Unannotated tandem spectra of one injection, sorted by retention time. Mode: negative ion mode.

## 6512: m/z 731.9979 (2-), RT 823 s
152.995 22
178.231 6
186.010 5
256.871 7
267.232 8
279.233 100
280.237 17
281.250 10
295.264 33
302.188 10
398.116 6
415.229 7
593.951 6

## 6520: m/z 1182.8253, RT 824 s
150.259 65
160.223 73
278.182 77
711.125 100

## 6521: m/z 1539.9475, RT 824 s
152.973 24
216.601 48
216.625 88
279.234 100
281.250 26
346.420 21
688.743 24
842.098 28

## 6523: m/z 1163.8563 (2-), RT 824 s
279.234 100
280.238 13
281.250 25
290.948 9
297.828 10
302.244 21
378.394 9
415.226 13
520.558 11
709.916 14

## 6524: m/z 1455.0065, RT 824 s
136.887 19
152.995 76
247.936 18
279.233 100
280.236 79
281.245 46
282.253 38
338.221 20
568.431 20
576.905 21
1450.988 22

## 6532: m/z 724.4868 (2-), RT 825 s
152.995 13
255.233 2
279.233 100
280.237 15
281.249 28
282.252 2
297.979 1
415.226 7
668.229 1
759.803 1

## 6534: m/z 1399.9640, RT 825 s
152.995 92
227.201 65
253.217 71
255.234 62
279.233 100
281.249 78
389.202 18
435.422 23
572.861 22
683.903 22
703.558 21

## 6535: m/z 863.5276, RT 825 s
61.006 54
61.009 53
213.014 100

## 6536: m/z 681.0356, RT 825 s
61.003 100
64.891 44
187.066 47
302.234 91
681.039 71

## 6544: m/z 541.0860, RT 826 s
86.873 4
159.976 4
195.023 7
213.014 66
213.994 4
217.006 10
351.241 4
497.017 8
497.096 100

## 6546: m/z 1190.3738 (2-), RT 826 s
181.087 6
192.701 6
279.233 100
280.237 18
281.249 87
282.254 8
307.264 16
415.222 8
465.780 6
484.557 8
673.011 6
706.160 12
1174.806 7

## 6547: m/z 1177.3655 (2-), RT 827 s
163.836 6
209.621 5
225.107 6
279.232 94
280.237 15
281.249 100
282.252 10
415.225 18
417.236 6
709.411 7
1313.729 6

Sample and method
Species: Mus musculus
Mass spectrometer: Thermo Q Exactive HF-X Orbitrap
Study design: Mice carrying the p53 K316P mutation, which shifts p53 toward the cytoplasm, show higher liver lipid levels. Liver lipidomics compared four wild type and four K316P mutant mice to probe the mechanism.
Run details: extract: water/methanol/MTBE liquid-liquid partition; genotype: wild type; strain: C57BL/6J; method: reversed phase C18 lipidomics, positive/negative switching; material: liver
Study: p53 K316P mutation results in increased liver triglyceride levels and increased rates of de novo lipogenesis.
